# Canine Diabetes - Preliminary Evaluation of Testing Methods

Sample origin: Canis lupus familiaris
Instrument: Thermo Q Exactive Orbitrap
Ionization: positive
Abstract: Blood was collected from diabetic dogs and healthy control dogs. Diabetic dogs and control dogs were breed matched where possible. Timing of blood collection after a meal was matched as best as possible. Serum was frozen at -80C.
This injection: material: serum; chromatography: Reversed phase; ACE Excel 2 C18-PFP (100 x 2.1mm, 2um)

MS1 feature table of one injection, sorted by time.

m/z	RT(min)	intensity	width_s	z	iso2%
102.007	12.31	1.5e5	40	-	-
70.012	12.34	2.7e5	46	-	-
483.850	12.34	1.7e5	11	2	-
183.174	12.34	1.7e5	10	-	-
413.286	12.34	1.3e5	3	-	-
704.496	12.34	1.2e5	11	2	-
373.294	12.34	1.2e5	5	-	-
255.195	12.34	9.4e4	6	-	-
277.178	12.34	8.0e4	9	-	-
475.336	12.34	8.0e4	10	2	-
129.127	12.35	7.3e5	3	-	-
111.116	12.35	2.0e5	3	-	-
579.411	12.35	7.4e4	10	-	-
492.363	12.37	4.5e5	11	2	-
587.421	12.37	2.9e5	12	2	-
327.007	12.37	2.2e5	3	-	-
329.004	12.37	2.1e5	3	-	-
776.572	12.38	1.6e5	10	1	-
682.484	12.39	1.4e5	11	2	-
578.909	12.39	1.2e5	10	1	-
354.284	12.41	8.4e5	3	1	-
177.054	12.41	7.1e5	3	-	-
223.096	12.41	6.7e5	3	-	-
89.008	12.41	3.5e5	7	-	-
149.023	12.41	1.9e5	4	-	-
163.133	12.41	1.2e5	5	-	-
494.841	12.41	1.1e5	12	-	-
589.901	12.41	8.2e4	10	2	-
172.051	12.41	8.1e4	3	-	-
102.061	12.42	1.5e5	37	-	-
380.255	12.42	1.4e5	3	-	-
453.323	12.42	8.8e4	9	-	-
470.350	12.43	4.7e5	11	2	-
565.410	12.43	3.5e5	11	2	-
660.470	12.43	2.0e5	10	2	-
461.837	12.43	2.0e5	8	2	-
586.451	12.43	1.6e5	9	-	-
272.258	12.43	1.6e5	3	-	-
472.828	12.43	1.3e5	11	2	-
524.373	12.43	8.2e4	8	3	-
191.143	12.45	5.8e5	3	-	-
732.546	12.45	1.8e5	10	1	-
556.897	12.45	1.5e5	7	2	-
213.148	12.45	1.3e5	4	-	-
510.032	12.45	7.6e4	6	-	-
544.339	12.46	1.4e5	10	1	-
288.289	12.46	1.4e5	3	-	-
567.888	12.46	9.4e4	10	2	-
89.507	12.48	9.7e5	8	-	-
278.208	12.49	3.5e5	17	1	-
638.458	12.49	2.2e5	12	2	-
534.884	12.49	1.4e5	11	1	-
545.875	12.49	1.1e5	9	-	-
543.397	12.50	3.7e5	11	2	-
200.200	12.50	1.1e5	6	-	-
92.503	12.50	1.1e5	3	-	-
311.185	12.52	1.2e5	4	-	-
102.065	12.52	7.9e4	45	-	-
495.022	12.52	7.5e4	10	-	-
228.120	12.53	5.3e5	3	-	-
256.226	12.53	3.9e5	16	1	-
448.337	12.53	3.1e5	12	2	-
257.619	12.53	2.6e5	3	-	-
423.295	12.53	1.5e5	3	-	-
110.989	12.53	1.5e5	23	-	-
405.285	12.53	1.1e5	3	-	-
450.814	12.53	1.0e5	12	2	-
211.169	12.53	9.4e4	20	-	-
526.369	12.53	9.3e4	8	-	-
70.991	12.53	8.2e4	26	-	-
616.444	12.54	2.3e5	10	2	-
439.823	12.54	1.4e5	11	2	-
520.339	12.54	1.2e5	7	1	-
878.639	12.54	8.1e4	10	-	-
431.310	12.54	7.3e4	9	2	-
468.308	12.56	6.7e5	3	1	-
104.107	12.56	2.1e5	5	-	-
542.323	12.56	7.4e4	3	-	-
199.169	12.57	8.0e5	4	1	-
209.153	12.57	7.3e5	4	-	-
111.116	12.57	4.6e5	4	-	-
217.179	12.57	2.2e5	4	-	-
193.122	12.57	1.7e5	3	-	-
512.871	12.57	1.3e5	11	2	-
523.862	12.57	1.0e5	12	2	-
502.292	12.57	8.5e4	4	-	-
607.931	12.57	7.7e4	9	2	-
535.385	12.57	7.6e4	11	-	-
521.383	12.58	3.9e5	10	2	-
688.519	12.58	1.5e5	8	-	-
711.504	12.58	1.1e5	9	2	-
542.425	12.58	1.0e5	9	-	-
428.801	12.61	7.6e4	8	2	-
426.323	12.63	1.9e5	11	2	-
219.112	12.63	1.7e5	3	-	-
834.613	12.63	9.3e4	11	1	-
689.484	12.63	9.0e4	11	2	-
504.357	12.63	8.7e4	8	-	-
92.006	12.63	7.3e4	16	-	-
494.323	12.64	2.1e5	7	-	-
